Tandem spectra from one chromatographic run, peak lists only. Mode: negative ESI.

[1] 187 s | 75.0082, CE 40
75.0082;100, 52.5453;2, 63.3383;2, 69.6696;2, 64.7193;2, 52.2968;2

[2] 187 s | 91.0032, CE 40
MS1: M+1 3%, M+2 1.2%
60.9924;100, 62.9969;97, 61.9958;28, 85.0816;13, 73.0961;13

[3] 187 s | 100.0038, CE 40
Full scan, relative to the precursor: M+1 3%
72.9926;100, 100.0037;12

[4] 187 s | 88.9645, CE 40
60.9924;100

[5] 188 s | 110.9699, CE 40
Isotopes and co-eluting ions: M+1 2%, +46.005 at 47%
110.9699;100, 70.8180;77, 59.6726;74, 104.9324;71

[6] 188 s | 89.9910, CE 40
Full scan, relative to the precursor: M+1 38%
60.9924;100, 89.9912;5, 61.9958;5

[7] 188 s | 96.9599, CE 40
78.9585;100, 96.9599;68, 79.9571;3

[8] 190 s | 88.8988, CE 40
60.9925;100

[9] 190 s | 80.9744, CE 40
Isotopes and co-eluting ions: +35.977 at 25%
68.6854;100

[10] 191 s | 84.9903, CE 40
57.9927;100, 72.9022;16, 80.0738;15, 65.9616;14, 54.9487;14

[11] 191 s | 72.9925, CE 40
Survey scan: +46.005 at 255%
72.9927;100, 63.5329;2

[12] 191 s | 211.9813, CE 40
136.4292;100, 172.6857;92, 196.4676;90, 163.6849;88, 80.6077;88, 87.3033;88, 86.9508;88, 51.4381;88, 51.0962;87, 119.9199;85

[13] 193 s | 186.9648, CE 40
88.9876;100, 60.9924;17, 96.9603;8, 132.9173;5, 54.0649;4, 55.9797;4

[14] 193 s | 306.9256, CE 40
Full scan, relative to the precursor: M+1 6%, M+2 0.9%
144.9456;100, 90.9711;30, 216.9308;13

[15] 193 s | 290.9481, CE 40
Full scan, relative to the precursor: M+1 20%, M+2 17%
128.9677;100, 74.9933;37, 200.9526;11, 178.8840;10

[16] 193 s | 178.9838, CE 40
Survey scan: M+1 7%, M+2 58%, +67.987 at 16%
88.9877;100, 60.9925;28, 134.9682;18, 134.9884;10, 90.9979;9, 96.9886;7, 59.0134;5, 150.9546;3, 122.9597;3

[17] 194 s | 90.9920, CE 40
90.9922;100, 60.9925;82, 62.9968;79, 61.9959;51, 72.9926;16

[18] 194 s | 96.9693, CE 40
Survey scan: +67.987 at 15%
78.9585;100, 96.9692;16, 79.9569;3

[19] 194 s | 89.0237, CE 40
60.9925;100

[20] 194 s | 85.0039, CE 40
85.0039;100, 57.9928;7

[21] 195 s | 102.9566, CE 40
59.0132;100, 79.3931;4, 57.0337;3, 65.2250;3

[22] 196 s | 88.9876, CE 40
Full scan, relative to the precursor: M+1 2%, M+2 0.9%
60.9924;100, 88.9876;70

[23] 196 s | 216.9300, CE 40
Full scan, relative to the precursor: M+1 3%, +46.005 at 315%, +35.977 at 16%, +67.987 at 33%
144.9457;100, 90.9709;57, 88.9878;9, 55.0616;6, 85.9038;5

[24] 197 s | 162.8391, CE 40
162.8392;100, 118.9928;72, 72.9926;11, 100.9877;8, 59.0131;6

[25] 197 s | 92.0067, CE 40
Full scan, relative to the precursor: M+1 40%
65.0138;100, 62.9967;95, 72.9928;44, 60.9926;19, 72.9626;9

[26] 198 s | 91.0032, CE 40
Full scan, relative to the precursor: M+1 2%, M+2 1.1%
60.9925;100, 62.9967;96, 61.9960;58, 72.9928;49

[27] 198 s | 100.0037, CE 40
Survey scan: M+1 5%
72.9925;100, 100.0036;12

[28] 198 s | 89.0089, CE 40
60.9924;100

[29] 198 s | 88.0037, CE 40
60.9924;100, 73.3553;3

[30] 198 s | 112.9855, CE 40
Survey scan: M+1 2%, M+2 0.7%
68.9952;100, 112.9855;4

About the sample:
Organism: Canis lupus familiaris
Acquired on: Thermo Q Exactive Orbitrap
Material: serum
Sample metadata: chromatography: Reversed phase; ACE Excel 2 C18-PFP (100 x 2.1mm, 2um)
Project: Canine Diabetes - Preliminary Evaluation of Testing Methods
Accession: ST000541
